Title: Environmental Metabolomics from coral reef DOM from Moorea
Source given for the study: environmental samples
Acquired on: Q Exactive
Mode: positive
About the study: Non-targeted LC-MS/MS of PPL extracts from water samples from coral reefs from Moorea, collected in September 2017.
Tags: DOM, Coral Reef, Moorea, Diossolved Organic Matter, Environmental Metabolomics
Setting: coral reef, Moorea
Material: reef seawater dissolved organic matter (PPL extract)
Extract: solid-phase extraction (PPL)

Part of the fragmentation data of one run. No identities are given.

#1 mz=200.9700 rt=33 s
84.9599 (39) 116.9884 (39) 128.0195 (45) 130.0167 (21) 134.9990 (236) 144.9835 (29) 153.0097 (101) 162.9940 (252) 172.9783 (126) 190.9890 (999) 200.9732 (248)

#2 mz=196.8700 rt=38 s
80.9481 (999) 82.9452 (35) 93.0700 (21) 95.0492 (24) 107.0856 (39) 109.0648 (23) 128.0194 (34) 133.1014 (46) 135.1172 (51) 137.0598 (33) 137.0960 (24) 151.0751 (25) 161.0962 (33) 179.1064 (116)

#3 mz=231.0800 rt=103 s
76.0397 (317) 83.0492 (557) 95.0492 (999) 97.0650 (334) 107.0856 (319) 109.0646 (507) 113.0599 (292) 121.0651 (283) 123.0809 (317) 125.0598 (330) 139.0389 (286) 153.0550 (560) 167.0707 (287) 171.1171 (630) 173.0789 (918) 185.0956 (309) 185.1324 (551) 189.0919 (510) 213.1269 (666)

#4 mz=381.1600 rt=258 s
93.0701 (342) 95.0495 (390) 109.0652 (353) 131.0858 (327) 157.1017 (400) 159.0806 (347) 171.1169 (342) 173.0961 (451) 187.1122 (341) 197.0959 (332) 199.1116 (343) 211.1129 (398) 215.1069 (425) 225.1271 (391) 227.1074 (362) 229.0864 (367) 229.1223 (415) 239.1077 (411) 243.1005 (353) 243.1375 (388) 257.1163 (500) 271.0992 (330) 271.1317 (536) 289.1106 (324) 299.1286 (760) 303.1272 (418) 317.1054 (341) 317.1400 (915) 327.1247 (328) 335.1486 (413) 345.1045 (548) 345.1414 (786) 349.1414 (746) 363.1132 (401) 363.1512 (999) 381.1556 (946)

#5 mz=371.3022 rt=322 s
81.0701 (124) 93.0702 (139) 95.0492 (98) 95.0857 (112) 97.0650 (99) 99.0443 (95) 105.0697 (91) 107.0857 (154) 109.0649 (132) 109.1014 (90) 119.0853 (108) 121.1010 (100) 123.0809 (100) 125.0600 (105) 130.0868 (119) 133.1014 (105) 135.0804 (96) 151.0758 (88) 154.1593 (292) 163.1118 (97) 173.0965 (105) 175.1126 (94) 197.1649 (132) 215.1072 (95) 229.1235 (106) 233.1178 (89) 273.2628 (97) 284.2219 (175) 289.1445 (103) 307.1529 (108) 309.2169 (144) 318.1419 (93) 335.1487 (113) 336.1517 (171) 354.1652 (91) 371.3029 (999)

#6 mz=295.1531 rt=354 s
81.0701 (115) 93.0700 (127) 95.0492 (145) 95.0857 (121) 97.0649 (105) 105.0700 (118) 107.0856 (159) 109.0650 (157) 119.0856 (158) 121.1013 (127) 123.0805 (113) 131.0856 (117) 133.1013 (152) 135.0804 (98) 145.1012 (135) 147.0807 (128) 149.0964 (109) 151.0757 (98) 157.1016 (121) 161.0963 (135) 165.0914 (118) 165.1276 (129) 171.1169 (123) 175.0757 (100) 189.0915 (133) 189.1276 (118) 196.1697 (248) 203.1064 (155) 213.1277 (104) 217.1227 (191) 231.1379 (213) 235.1320 (115) 249.1486 (127) 259.1330 (172) 277.1429 (320) 295.1516 (999)

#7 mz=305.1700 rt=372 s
81.0702 (559) 95.0856 (362) 105.0702 (491) 107.0857 (714) 109.0649 (551) 119.0858 (525) 121.1012 (511) 123.0806 (423) 131.0858 (394) 133.1013 (445) 143.0859 (380) 145.1017 (501) 149.0963 (419) 157.1013 (508) 159.1173 (562) 161.0963 (453) 171.1173 (654) 185.0957 (386) 185.1325 (430) 187.1117 (387) 189.1274 (363) 199.1119 (519) 199.1483 (380) 213.1279 (408) 223.8588 (416) 225.8565 (721) 231.1373 (361) 241.1231 (345) 241.1593 (383) 245.1520 (469) 259.1321 (525) 259.1692 (510) 269.1539 (438) 287.1006 (433) 287.1306 (624) 287.1648 (999)

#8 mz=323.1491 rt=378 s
93.0701 (287) 95.0856 (274) 105.0700 (257) 107.0857 (371) 109.0650 (329) 109.1012 (281) 119.0856 (314) 121.1013 (312) 123.0806 (337) 133.1013 (313) 135.0805 (284) 145.1012 (384) 149.0236 (784) 151.0754 (466) 157.1014 (312) 159.1173 (337) 161.0964 (356) 171.1172 (291) 175.1117 (309) 189.1277 (325) 203.1067 (262) 207.0655 (526) 213.1283 (257) 217.1224 (352) 231.1380 (305) 235.1336 (351) 245.1167 (267) 249.1486 (255) 250.1564 (316) 259.1334 (509) 259.1696 (342) 277.1440 (294) 287.1642 (441) 305.1381 (527) 305.1747 (599) 323.1474 (999)

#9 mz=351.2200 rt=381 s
93.0700 (489) 95.0493 (529) 95.0857 (488) 99.0442 (507) 105.0699 (464) 107.0857 (725) 109.0648 (523) 119.0858 (662) 121.1013 (591) 131.0859 (435) 133.1012 (512) 135.0807 (483) 145.1015 (531) 147.0809 (402) 149.0962 (504) 151.0755 (526) 157.1013 (489) 159.1170 (528) 161.0964 (503) 163.1120 (466) 171.1171 (516) 189.1279 (403) 203.1063 (397) 233.1537 (396) 245.0757 (404) 269.1540 (483) 272.1158 (999) 273.1490 (435) 287.1647 (523) 305.1748 (396) 315.1594 (718) 333.0905 (830) 333.1327 (398) 333.1702 (843) 333.2068 (402) 351.2182 (698)

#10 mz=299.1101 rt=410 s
79.0544 (50) 81.0700 (86) 85.0651 (69) 91.0541 (60) 93.0699 (78) 95.0493 (61) 95.0857 (94) 105.0701 (85) 107.0856 (74) 109.0649 (80) 109.1012 (98) 117.0700 (60) 119.0857 (84) 121.1013 (77) 123.0807 (48) 129.0700 (93) 131.0855 (75) 133.1014 (95) 137.0963 (48) 143.0857 (102) 145.1013 (73) 147.1172 (49) 151.1118 (70) 157.1013 (143) 159.1168 (80) 161.0966 (75) 169.1016 (56) 171.1167 (145) 175.1119 (54) 183.1173 (57) 185.1328 (100) 189.1269 (48) 197.1331 (51) 203.1065 (53) 257.1295 (85) 299.1084 (999)

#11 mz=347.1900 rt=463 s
81.0701 (166) 93.0701 (163) 95.0494 (116) 95.0857 (173) 105.0702 (143) 107.0493 (136) 107.0858 (206) 109.0649 (158) 109.1014 (197) 119.0858 (177) 121.0649 (140) 121.1015 (156) 123.0807 (117) 131.0859 (155) 133.1013 (161) 135.0803 (157) 145.1015 (169) 157.1012 (190) 159.0808 (146) 159.1174 (133) 161.0965 (135) 163.0753 (103) 171.1172 (158) 177.0909 (108) 199.1117 (144) 203.1066 (172) 213.1274 (107) 269.1543 (132) 271.1319 (148) 283.1697 (183) 287.1646 (125) 301.1797 (154) 311.1639 (165) 329.0809 (327) 329.1752 (342) 347.1850 (999)

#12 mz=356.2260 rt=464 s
79.0545 (446) 81.0702 (762) 87.0266 (389) 91.0543 (560) 93.0700 (936) 95.0857 (670) 101.0421 (395) 105.0702 (696) 107.0856 (836) 109.0649 (367) 109.1012 (481) 119.0858 (737) 121.1015 (724) 129.0548 (410) 131.0856 (567) 133.1014 (719) 145.1013 (784) 147.1171 (490) 157.1016 (385) 159.1168 (612) 161.0962 (331) 171.1173 (325) 185.1325 (300) 187.1483 (525) 189.0912 (470) 211.1463 (358) 229.1591 (288) 261.1483 (311) 275.1646 (441) 289.1434 (297) 293.1749 (352) 303.1591 (345) 307.1775 (627) 321.1701 (999) 324.2005 (337) 339.1806 (649)

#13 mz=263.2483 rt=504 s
81.0702 (70) 93.0699 (58) 95.0857 (69) 105.0701 (47) 107.0857 (63) 109.0287 (97) 109.0649 (36) 109.1014 (51) 119.0857 (65) 121.1013 (58) 123.0807 (35) 131.0857 (46) 133.1016 (53) 135.0809 (41) 143.0859 (43) 145.1014 (51) 147.0809 (52) 147.1170 (40) 149.0964 (45) 157.1015 (54) 159.1177 (44) 161.0965 (63) 171.1169 (47) 175.1120 (49) 185.1330 (57) 189.0911 (54) 189.1272 (45) 199.1485 (35) 203.1071 (59) 203.1434 (57) 205.1228 (40) 217.1228 (45) 217.1588 (53) 245.1165 (42) 245.1539 (109) 263.2486 (999)

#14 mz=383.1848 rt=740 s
142.9389 (287) 207.9566 (15) 360.0265 (18) 362.9367 (14) 383.1827 (999)
